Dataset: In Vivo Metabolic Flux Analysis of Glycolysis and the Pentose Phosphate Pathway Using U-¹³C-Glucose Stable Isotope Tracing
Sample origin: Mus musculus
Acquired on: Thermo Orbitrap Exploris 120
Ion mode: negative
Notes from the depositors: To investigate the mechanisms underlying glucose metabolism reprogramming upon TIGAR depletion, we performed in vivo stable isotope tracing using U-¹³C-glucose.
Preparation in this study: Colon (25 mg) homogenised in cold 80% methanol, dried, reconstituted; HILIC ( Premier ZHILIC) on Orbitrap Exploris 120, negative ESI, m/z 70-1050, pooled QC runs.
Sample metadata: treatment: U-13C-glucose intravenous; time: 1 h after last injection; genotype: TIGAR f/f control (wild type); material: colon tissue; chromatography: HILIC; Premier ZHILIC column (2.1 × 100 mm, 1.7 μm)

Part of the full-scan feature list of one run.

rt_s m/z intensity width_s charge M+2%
228 167.0210 2.6e7 1 - -
228 145.0143 1.9e6 1 - -
229 124.0074 2.1e7 2 - -
229 286.9779 2.4e6 2 1 8
229 88.0404 1.9e6 1 - -
229 167.0210 3.5e7 1 1 1
229 145.0143 4.0e6 2 - -
229 266.9463 2.2e6 2 1 3
229 134.8947 1.8e6 4 - -
230 292.0358 2.5e6 2 1 4
230 124.0074 8.8e7 2 - -
231 124.0074 1.9e8 2 1 5
231 499.0514 3.0e6 3 1 18
231 88.0404 2.2e7 2 1 -
231 79.9573 6.3e6 2 - -
231 145.0143 5.1e6 2 1 2
231 374.0366 1.7e6 3 1 12
231 249.0220 6.2e6 3 1 10
232 124.0074 1.9e8 2 1 5
232 125.0107 3.9e6 2 - -
232 103.0037 3.2e6 5 1 -
232 125.0107 3.2e6 1 - -
233 88.0403 2.9e7 3 1 3
233 271.0038 1.9e7 1 1 9
233 208.9846 3.7e6 1 - -
233 79.9573 3.3e6 2 - -
233 91.0505 2.3e6 2 - -
233 89.0243 1.8e6 3 - -
234 141.0163 2.0e7 1 - -
234 277.0580 1.6e7 1 1 4
234 283.1127 1.2e7 1 1 -
234 130.0620 9.8e6 1 1 -
234 241.0909 6.9e6 1 - -
234 235.0361 4.7e6 1 - -
234 91.0499 3.4e6 1 - -
234 215.0390 2.1e6 1 - -
234 212.0651 7.2e6 1 1 -
234 170.0432 5.5e6 1 1 -
234 206.0101 4.1e6 1 - -
234 112.0516 1.9e6 4 - -
